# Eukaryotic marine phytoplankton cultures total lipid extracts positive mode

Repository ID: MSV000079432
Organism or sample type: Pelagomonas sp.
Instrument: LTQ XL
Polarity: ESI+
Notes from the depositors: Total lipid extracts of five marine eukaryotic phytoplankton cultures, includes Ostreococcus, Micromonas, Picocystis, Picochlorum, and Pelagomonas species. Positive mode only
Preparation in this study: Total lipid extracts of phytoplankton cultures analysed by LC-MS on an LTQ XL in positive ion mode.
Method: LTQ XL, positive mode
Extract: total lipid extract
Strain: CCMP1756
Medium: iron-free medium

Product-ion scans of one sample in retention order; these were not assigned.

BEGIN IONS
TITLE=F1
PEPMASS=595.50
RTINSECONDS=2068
338.352 15
337.219 100
336.265 19
335.272 92
334.328 11
333.287 12
319.213 5
243.209 18
241.208 9
213.079 5
END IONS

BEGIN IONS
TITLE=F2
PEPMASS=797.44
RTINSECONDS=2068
597.502 41
596.503 100
595.540 31
594.661 5
339.329 2
338.300 5
337.294 8
336.296 4
335.282 5
243.259 2
END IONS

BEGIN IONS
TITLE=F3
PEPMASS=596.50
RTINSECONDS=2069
338.375 41
337.295 100
336.341 45
335.261 88
319.288 6
261.207 5
244.194 6
243.245 20
241.284 8
171.156 6
END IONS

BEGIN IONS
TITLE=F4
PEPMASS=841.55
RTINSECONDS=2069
779.587 7
778.522 3
642.543 27
641.396 100
567.318 2
505.450 3
451.337 3
386.304 7
385.310 56
239.239 3
END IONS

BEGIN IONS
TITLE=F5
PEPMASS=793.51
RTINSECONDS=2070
731.439 2
730.519 1
594.477 16
593.386 100
337.374 7
336.290 3
335.284 12
333.396 7
243.264 2
241.142 1
END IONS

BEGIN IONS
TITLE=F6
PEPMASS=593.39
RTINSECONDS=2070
337.263 20
335.275 100
333.326 43
332.723 4
317.305 6
243.279 16
241.191 6
187.240 5
173.221 4
171.090 8
END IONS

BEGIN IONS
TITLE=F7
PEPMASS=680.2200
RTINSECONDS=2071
663.347 20
662.336 62
661.246 100
647.388 14
624.348 9
623.333 32
622.320 18
621.291 52
606.306 9
567.378 8
END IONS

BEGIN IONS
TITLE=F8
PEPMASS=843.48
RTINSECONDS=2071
781.541 2
780.815 2
780.084 2
644.566 21
643.497 100
642.499 29
641.462 23
386.375 12
385.312 28
333.319 2
END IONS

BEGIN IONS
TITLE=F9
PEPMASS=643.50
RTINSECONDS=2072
521.539 3
386.338 26
385.291 100
333.351 5
257.184 5
241.216 4
239.247 13
199.024 4
197.140 4
183.062 4
END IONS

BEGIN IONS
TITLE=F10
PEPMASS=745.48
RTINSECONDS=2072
726.825 1
683.537 1
546.462 22
545.414 100
543.562 2
405.413 1
286.348 2
285.314 18
243.266 2
201.062 3
END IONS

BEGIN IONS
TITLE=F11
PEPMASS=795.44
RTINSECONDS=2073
596.428 7
595.449 100
594.453 37
593.632 14
337.305 10
336.341 3
335.306 11
334.391 2
333.231 3
243.201 2
END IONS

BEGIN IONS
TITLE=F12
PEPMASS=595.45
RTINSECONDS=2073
337.388 94
336.345 33
335.360 100
334.349 12
333.271 8
317.285 5
261.258 9
244.143 6
243.153 23
241.272 9
END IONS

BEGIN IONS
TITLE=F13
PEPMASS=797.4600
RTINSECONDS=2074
598.463 2
597.555 35
596.521 100
595.481 25
594.466 4
338.342 4
337.293 9
336.235 5
335.339 5
243.220 1
END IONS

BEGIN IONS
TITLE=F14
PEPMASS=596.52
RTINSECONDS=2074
338.377 39
337.272 100
336.257 47
335.251 59
318.319 11
317.234 10
261.256 8
245.146 7
243.219 8
171.138 6
END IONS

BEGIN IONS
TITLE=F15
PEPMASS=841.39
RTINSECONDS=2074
822.672 2
779.419 9
778.549 2
642.445 12
641.450 100
505.344 3
465.346 3
451.291 2
386.330 3
385.260 53
END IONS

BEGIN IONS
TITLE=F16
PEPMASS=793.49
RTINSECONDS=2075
731.560 2
594.440 15
593.401 100
591.604 2
337.234 5
336.281 2
335.208 14
333.382 9
243.237 3
END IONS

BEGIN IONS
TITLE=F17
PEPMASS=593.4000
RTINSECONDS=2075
337.414 19
335.309 100
333.300 49
317.262 5
243.285 16
241.183 18
213.002 5
187.152 3
175.008 4
173.074 6
END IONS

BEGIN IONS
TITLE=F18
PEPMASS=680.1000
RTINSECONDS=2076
662.393 49
661.396 100
660.760 15
643.739 12
625.060 9
623.392 27
622.298 17
621.316 26
618.662 11
567.234 13
END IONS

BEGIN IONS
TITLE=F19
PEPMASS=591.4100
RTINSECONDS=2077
335.212 100
333.341 38
331.205 31
329.171 7
257.295 8
243.308 32
241.193 7
239.108 6
175.132 8
173.188 12
END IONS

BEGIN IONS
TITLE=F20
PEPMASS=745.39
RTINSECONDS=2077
683.552 1
546.440 14
545.410 100
543.564 3
455.246 1
405.359 1
286.344 2
285.212 15
243.251 1
200.939 3
END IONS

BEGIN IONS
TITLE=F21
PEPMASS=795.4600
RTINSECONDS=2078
596.613 6
595.504 100
594.492 48
593.506 12
338.405 2
337.272 7
336.371 3
335.337 10
333.285 4
243.235 1
END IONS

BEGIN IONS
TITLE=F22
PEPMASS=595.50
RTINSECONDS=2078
338.247 9
337.305 91
336.344 28
335.283 100
334.262 18
333.220 19
317.243 8
241.188 6
175.201 7
173.012 8
END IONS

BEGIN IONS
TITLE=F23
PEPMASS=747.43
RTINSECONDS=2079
728.526 1
548.568 23
547.489 100
546.465 63
545.451 34
405.325 1
286.340 5
285.318 7
243.139 1
200.967 3
END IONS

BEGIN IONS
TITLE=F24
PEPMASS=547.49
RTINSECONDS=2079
318.266 9
287.317 7
286.289 74
285.186 100
263.299 12
245.194 8
244.242 9
243.236 11
211.080 8
163.074 7
END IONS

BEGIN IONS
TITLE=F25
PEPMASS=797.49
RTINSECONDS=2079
598.632 2
597.517 43
596.540 100
595.484 29
594.437 7
523.608 2
338.322 4
337.324 9
336.409 6
335.320 7
END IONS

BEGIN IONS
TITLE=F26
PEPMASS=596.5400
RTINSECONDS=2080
338.282 89
337.276 100
336.280 73
335.279 86
319.273 7
261.251 7
244.191 6
243.296 16
187.175 6
175.137 10
END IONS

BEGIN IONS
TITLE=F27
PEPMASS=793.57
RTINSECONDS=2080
731.503 3
594.512 25
593.487 100
592.674 12
337.302 10
336.246 3
335.339 11
334.240 2
333.301 7
243.170 3
END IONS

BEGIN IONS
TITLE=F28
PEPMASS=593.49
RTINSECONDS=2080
337.336 21
335.324 100
333.257 64
261.296 8
243.212 25
241.207 10
199.054 6
173.155 5
171.121 8
161.169 5
END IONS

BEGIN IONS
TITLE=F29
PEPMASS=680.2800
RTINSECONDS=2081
663.538 51
662.379 62
661.357 100
639.352 9
633.753 13
624.360 16
623.293 26
621.288 21
618.950 11
567.168 13
END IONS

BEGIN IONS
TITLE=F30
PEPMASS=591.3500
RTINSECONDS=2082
363.402 8
335.348 100
333.300 50
331.292 32
257.298 8
241.201 7
239.116 15
233.254 7
213.270 6
183.145 8
END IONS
